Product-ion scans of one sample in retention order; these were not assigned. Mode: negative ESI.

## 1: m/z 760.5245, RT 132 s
[
	122.977 : 90
	225.184 : 45
	227.198 : 90
	253.214 : 90
	255.239 : 45
	275.046 : 45
	275.195 : 90
	276.032 : 45
	281.242 : 45
	301.214 : 90
	302.210 : 45
	303.227 : 135
	325.210 : 45
	452.299 : 90
	483.272 : 180
	484.277 : 180
	486.165 : 45
	486.277 : 45
	557.463 : 45
	639.381 : 45
	686.450 : 225
	698.450 : 45
	700.487 : 45
	701.451 : 45
	710.472 : 999
	742.128 : 45
	744.216 : 45
	744.472 : 224
]

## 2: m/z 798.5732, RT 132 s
[
	122.975 : 172
	213.187 : 69
	275.204 : 137
	303.244 : 69
	483.275 : 103
	677.408 : 69
	686.454 : 69
	710.483 : 172
	724.512 : 999
	736.484 : 103
	738.507 : 235
	760.493 : 69
]

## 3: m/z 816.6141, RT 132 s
[
	277.215 : 51
	419.254 : 41
	483.272 : 51
	669.444 : 77
	695.464 : 146
	696.476 : 125
	724.497 : 94
	739.508 : 54
	742.537 : 999
	754.533 : 177
	764.514 : 84
	766.535 : 162
]

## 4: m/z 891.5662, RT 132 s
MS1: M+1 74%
[
	79.953 : 44
	137.981 : 999
	139.974 : 44
	140.988 : 88
	255.235 : 44
	279.224 : 132
	407.251 : 44
	462.297 : 44
	483.278 : 88
	484.271 : 44
	668.426 : 44
	669.462 : 88
	695.475 : 176
	696.476 : 44
	727.481 : 44
	738.499 : 44
	739.527 : 88
	740.509 : 88
	741.546 : 44
	742.541 : 818
	743.277 : 44
	754.549 : 88
	757.497 : 44
	764.541 : 88
	766.520 : 220
	770.478 : 44
	816.552 : 176
	817.560 : 88
	829.546 : 44
	831.542 : 44
]

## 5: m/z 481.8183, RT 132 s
[
	79.956 : 81
	94.975 : 95
	100.008 : 81
	106.982 : 81
	113.078 : 81
	119.981 : 81
	122.975 : 380
	124.972 : 81
	138.985 : 81
	145.020 : 81
	153.001 : 285
	160.037 : 81
	173.015 : 95
	186.122 : 81
	195.008 : 95
	201.157 : 81
	201.981 : 81
	206.035 : 81
	209.062 : 81
	230.013 : 81
	236.024 : 81
	240.131 : 81
	252.284 : 81
	253.216 : 999
	254.230 : 380
	255.226 : 95
	297.167 : 81
	301.041 : 81
	315.192 : 81
	331.075 : 81
	352.929 : 81
	376.238 : 81
	380.017 : 81
	384.140 : 81
	390.146 : 95
	463.279 : 190
]

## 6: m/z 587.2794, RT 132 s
[
	122.980 : 116
	134.894 : 174
	152.996 : 58
	227.039 : 116
	253.216 : 174
	254.223 : 116
	255.235 : 58
	256.971 : 58
	312.995 : 174
	402.156 : 58
	443.170 : 50
	448.154 : 50
	450.248 : 50
	451.328 : 58
	451.868 : 50
	455.196 : 50
	463.170 : 50
	463.285 : 50
	467.274 : 50
	475.267 : 50
	479.292 : 50
	481.263 : 116
	482.121 : 58
	482.284 : 58
	483.176 : 341
	484.206 : 58
	491.266 : 116
	505.253 : 116
	511.184 : 999
	511.311 : 58
	513.210 : 58
	515.205 : 58
	525.202 : 58
	527.168 : 58
	543.215 : 232
	569.247 : 232
]

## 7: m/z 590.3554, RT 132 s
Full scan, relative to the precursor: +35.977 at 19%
[
	137.986 : 999
	511.171 : 42
	514.188 : 74
]

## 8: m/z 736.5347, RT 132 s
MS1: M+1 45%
[
	137.984 : 112
	227.205 : 200
	255.233 : 222
	257.226 : 54
	301.216 : 999
	452.278 : 98
	662.473 : 869
]

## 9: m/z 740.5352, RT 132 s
[
	61.989 : 75
	122.980 : 151
	227.207 : 151
	253.218 : 75
	255.235 : 189
	277.217 : 113
	301.216 : 325
	303.222 : 75
	305.239 : 75
	366.139 : 75
	452.272 : 75
	453.261 : 75
	483.272 : 189
	484.286 : 75
	619.416 : 75
	662.477 : 454
	688.507 : 75
	690.510 : 353
	736.488 : 999
]

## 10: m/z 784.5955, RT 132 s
[
	227.200 : 68
	275.199 : 165
	710.479 : 999
]

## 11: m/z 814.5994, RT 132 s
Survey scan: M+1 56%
[
	255.233 : 54
	277.213 : 116
	693.442 : 87
	694.464 : 77
	710.475 : 99
	740.524 : 999
	752.523 : 117
	764.517 : 154
]

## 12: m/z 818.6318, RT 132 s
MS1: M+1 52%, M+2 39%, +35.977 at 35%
[
	140.985 : 47
	279.233 : 47
	281.245 : 55
	671.470 : 47
	697.474 : 165
	698.487 : 99
	726.511 : 47
	740.509 : 155
	741.531 : 69
	744.561 : 999
	756.546 : 160
	766.524 : 65
	768.537 : 51
]

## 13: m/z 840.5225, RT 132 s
[
	303.227 : 50
	693.468 : 47
	719.456 : 100
	720.455 : 61
	744.545 : 45
	763.511 : 43
	766.535 : 999
	778.538 : 135
]

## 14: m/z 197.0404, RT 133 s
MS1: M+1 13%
[
	41.002 : 45
	41.999 : 999
	45.992 : 106
	59.014 : 211
	60.012 : 45
	60.994 : 45
	61.991 : 45
	68.007 : 159
	69.010 : 53
	70.030 : 45
	71.050 : 45
	72.994 : 45
	76.978 : 53
	79.958 : 106
	80.969 : 53
	82.031 : 53
	83.021 : 45
	94.989 : 53
	96.009 : 106
	96.960 : 106
	108.021 : 53
	111.006 : 211
	119.024 : 106
	122.002 : 576
	124.009 : 106
	125.017 : 53
	126.020 : 53
	127.018 : 53
	136.011 : 159
	139.005 : 211
	150.028 : 106
	151.028 : 53
	154.029 : 53
	160.981 : 53
	178.985 : 106
	180.024 : 53
]

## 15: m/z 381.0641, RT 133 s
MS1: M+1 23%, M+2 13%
[
	57.033 : 55
	59.015 : 164
	61.988 : 55
	79.958 : 164
	80.967 : 55
	94.984 : 55
	106.983 : 55
	111.080 : 109
	119.009 : 55
	122.980 : 274
	124.009 : 219
	124.975 : 109
	137.006 : 55
	138.992 : 55
	148.992 : 109
	149.986 : 164
	155.072 : 55
	161.039 : 55
	171.065 : 55
	187.097 : 55
	197.074 : 55
	201.077 : 55
	215.019 : 55
	220.022 : 55
	227.090 : 55
	230.048 : 477
	240.022 : 55
	255.037 : 999
	258.029 : 55
	259.037 : 55
	269.079 : 55
	273.061 : 274
	283.263 : 55
	299.069 : 389
	315.075 : 109
	317.081 : 274
]

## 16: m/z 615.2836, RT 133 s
[
	122.977 : 666
	124.007 : 333
	140.984 : 333
	152.993 : 999
	171.012 : 333
	223.000 : 333
	238.996 : 333
	253.008 : 666
	255.044 : 333
	273.043 : 333
	299.021 : 333
	301.216 : 333
	303.220 : 333
	313.032 : 333
	317.098 : 333
	363.180 : 333
	381.051 : 999
	451.229 : 285
	454.130 : 285
	455.232 : 333
	457.226 : 285
	458.245 : 285
	469.245 : 333
	473.153 : 285
	473.529 : 285
	474.162 : 285
	474.992 : 285
	476.297 : 285
	519.261 : 666
	539.164 : 333
	547.228 : 333
	553.165 : 333
	555.249 : 333
	571.210 : 333
	577.252 : 333
	579.229 : 333
]

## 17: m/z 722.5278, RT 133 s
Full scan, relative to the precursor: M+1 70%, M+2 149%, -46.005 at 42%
[
	122.981 : 125
	213.189 : 251
	215.025 : 125
	227.200 : 376
	241.217 : 251
	255.222 : 125
	256.242 : 125
	257.233 : 125
	270.028 : 125
	301.224 : 626
	303.225 : 251
	313.015 : 125
	351.215 : 125
	390.177 : 125
	438.261 : 125
	452.284 : 251
	464.290 : 107
	466.191 : 107
	479.237 : 107
	483.269 : 251
	484.277 : 125
	485.292 : 107
	488.256 : 107
	490.276 : 107
	503.246 : 107
	511.194 : 125
	525.247 : 107
	535.240 : 107
	548.264 : 125
	602.376 : 125
	615.282 : 376
	640.359 : 125
	648.467 : 999
	648.578 : 125
	662.441 : 251
	688.843 : 125
]

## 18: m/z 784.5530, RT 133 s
[
	227.200 : 47
	275.199 : 101
	710.483 : 999
]

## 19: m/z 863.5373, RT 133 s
[
	122.977 : 115
	137.986 : 999
	227.203 : 77
	275.204 : 77
	710.468 : 787
	784.388 : 77
	784.526 : 115
	789.525 : 217
	803.510 : 77
	813.519 : 77
]

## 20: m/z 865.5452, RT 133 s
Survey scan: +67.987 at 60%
[
	79.959 : 45
	80.975 : 45
	137.984 : 999
	139.981 : 91
	381.054 : 45
	483.269 : 91
	547.235 : 45
	673.326 : 68
	745.466 : 45
	788.503 : 45
	789.501 : 45
	790.580 : 45
	791.536 : 302
	803.525 : 68
	806.516 : 45
	821.515 : 45
	863.477 : 45
	865.551 : 200
]

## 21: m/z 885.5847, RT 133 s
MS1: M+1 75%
[
	80.962 : 250
	122.980 : 250
	137.986 : 999
	139.986 : 500
	153.040 : 250
	154.037 : 250
	182.019 : 250
	208.033 : 250
	433.174 : 500
	483.266 : 999
	484.268 : 500
	509.264 : 250
	696.417 : 250
	709.427 : 250
	716.463 : 250
	739.481 : 250
	751.506 : 250
	756.418 : 250
	764.464 : 250
	766.497 : 500
	782.520 : 250
	791.544 : 750
	793.506 : 250
	803.406 : 250
	803.521 : 500
	810.504 : 250
	811.568 : 999
	814.481 : 250
	822.526 : 250
	823.470 : 250
	823.631 : 250
	824.543 : 250
	825.528 : 250
	835.499 : 500
	858.598 : 500
	865.485 : 750
]

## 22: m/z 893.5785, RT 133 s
[
	80.965 : 102
	137.986 : 999
	139.979 : 102
	140.982 : 68
	483.288 : 68
	811.500 : 68
	819.579 : 169
]

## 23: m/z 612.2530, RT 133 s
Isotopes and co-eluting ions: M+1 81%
[
	85.033 : 101
	111.080 : 303
	122.975 : 999
	127.072 : 202
	137.986 : 202
	139.977 : 101
	155.073 : 403
	159.968 : 101
	167.107 : 101
	179.103 : 101
	223.105 : 101
	224.026 : 101
	258.045 : 101
	303.230 : 101
	317.206 : 202
	340.111 : 101
	342.065 : 86
	353.103 : 101
	353.227 : 788
	355.150 : 86
	375.032 : 86
	392.195 : 86
	398.142 : 86
	451.256 : 101
	455.211 : 101
	482.142 : 101
	483.254 : 101
	484.258 : 101
	509.172 : 101
	511.168 : 101
	514.204 : 101
	536.150 : 101
	549.268 : 101
	568.202 : 101
	576.162 : 101
	594.240 : 101
]

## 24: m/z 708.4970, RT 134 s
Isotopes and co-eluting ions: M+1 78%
[
	61.995 : 41
	122.978 : 41
	124.970 : 81
	138.987 : 41
	199.171 : 122
	205.038 : 41
	224.026 : 81
	227.198 : 203
	255.242 : 41
	257.226 : 122
	282.252 : 41
	301.214 : 999
	353.243 : 41
	406.253 : 81
	424.248 : 122
	452.299 : 41
	483.266 : 122
	498.265 : 41
	503.398 : 41
	505.253 : 41
	505.411 : 81
	533.232 : 41
	548.152 : 41
	628.297 : 41
	632.460 : 41
	633.401 : 41
	633.977 : 41
	634.430 : 323
	648.203 : 41
	648.460 : 41
	664.316 : 41
	672.374 : 41
	673.307 : 41
	705.268 : 41
	705.480 : 41
]

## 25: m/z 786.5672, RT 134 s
[
	227.203 : 61
	277.213 : 100
	665.410 : 80
	708.477 : 59
	712.489 : 999
	724.479 : 48
]

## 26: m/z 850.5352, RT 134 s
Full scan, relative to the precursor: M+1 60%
[
	94.978 : 150
	121.027 : 75
	122.975 : 839
	124.965 : 75
	137.991 : 226
	173.012 : 75
	227.207 : 226
	255.222 : 75
	277.217 : 150
	439.209 : 150
	452.278 : 75
	483.282 : 75
	484.262 : 75
	513.000 : 75
	639.385 : 75
	665.400 : 150
	667.446 : 150
	676.505 : 75
	703.436 : 75
	709.431 : 75
	710.498 : 150
	711.480 : 75
	712.492 : 999
	714.467 : 75
	724.460 : 75
	726.504 : 75
	727.443 : 75
	729.389 : 75
	736.458 : 75
	740.525 : 75
	770.459 : 75
	776.521 : 150
	786.531 : 301
	790.497 : 150
	791.441 : 150
	800.545 : 150
]

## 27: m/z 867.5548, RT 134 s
[
	61.986 : 75
	80.962 : 75
	137.986 : 999
	138.990 : 75
	139.982 : 113
	140.989 : 75
	205.030 : 75
	215.027 : 75
	304.241 : 75
	329.249 : 75
	330.245 : 75
	383.051 : 75
	483.266 : 113
	484.286 : 75
	746.487 : 113
	747.490 : 75
	776.572 : 75
	792.561 : 113
	793.566 : 947
	805.574 : 75
	850.485 : 75
]

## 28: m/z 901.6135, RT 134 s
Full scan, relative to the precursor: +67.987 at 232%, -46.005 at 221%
[
	61.990 : 200
	96.958 : 200
	98.025 : 600
	118.951 : 200
	119.947 : 200
	122.974 : 400
	137.986 : 400
	139.982 : 400
	141.019 : 400
	173.010 : 200
	174.058 : 400
	197.035 : 200
	197.937 : 200
	210.069 : 200
	222.961 : 200
	224.019 : 400
	277.210 : 200
	417.091 : 200
	483.282 : 600
	544.205 : 200
	708.458 : 200
	711.495 : 200
	712.477 : 999
	738.530 : 200
	754.495 : 200
	756.511 : 200
	766.528 : 200
	780.469 : 200
	782.520 : 200
	791.513 : 200
	793.566 : 400
	827.576 : 400
	841.590 : 400
	851.551 : 400
	867.338 : 400
	867.603 : 400
]

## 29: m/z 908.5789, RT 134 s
[
	122.975 : 340
	137.983 : 227
	140.987 : 454
	177.031 : 113
	179.045 : 113
	180.932 : 227
	203.013 : 113
	205.026 : 454
	325.195 : 113
	483.260 : 113
	484.280 : 113
	531.245 : 113
	581.267 : 113
	644.248 : 227
	688.503 : 227
	712.511 : 113
	716.512 : 227
	718.522 : 113
	738.549 : 113
	761.416 : 113
	763.411 : 113
	776.525 : 113
	778.496 : 113
	779.488 : 113
	802.530 : 113
	812.521 : 113
	833.473 : 113
	834.479 : 816
	836.604 : 113
	846.551 : 113
	848.519 : 567
	849.530 : 113
	858.524 : 113
	864.580 : 227
	901.586 : 340
	908.583 : 999
]

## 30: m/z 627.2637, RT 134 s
[
	59.015 : 171
	78.923 : 256
	119.020 : 85
	119.940 : 85
	121.994 : 85
	122.977 : 426
	123.975 : 85
	137.984 : 341
	139.000 : 85
	140.988 : 171
	142.981 : 85
	255.228 : 256
	273.054 : 85
	349.200 : 85
	351.204 : 85
	371.215 : 85
	381.056 : 85
	434.157 : 171
	443.173 : 85
	452.319 : 85
	481.158 : 171
	483.272 : 999
	501.227 : 85
	512.182 : 85
	533.118 : 85
	547.277 : 256
	553.234 : 85
	561.242 : 85
	564.255 : 85
	565.184 : 85
	567.220 : 85
	583.175 : 85
	583.311 : 85
	589.235 : 85
	591.208 : 85
	597.354 : 171
]

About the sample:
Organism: Haliotis discus hannai
Instrument: ABI Sciex 5600 TripleTOF
Study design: Juvenile Pacific abalone were acclimated at 10 °C or 30 °C for 62 days, then exposed to acute 31 °C heat stress. Hepatopancreas metabolomes were compared before and after heat exposure to study metabolic adaptation to heat.
Acclimation: 30 °C for 62 days
Treatment: 31 °C acute heat for 3 hours
Material: hepatopancreas
Method: negative ion mode, HILIC
This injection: chromatography: HILIC; Acquity UPLC BEH Amide (100 x 2.1mm, 1.7µm)
Dataset: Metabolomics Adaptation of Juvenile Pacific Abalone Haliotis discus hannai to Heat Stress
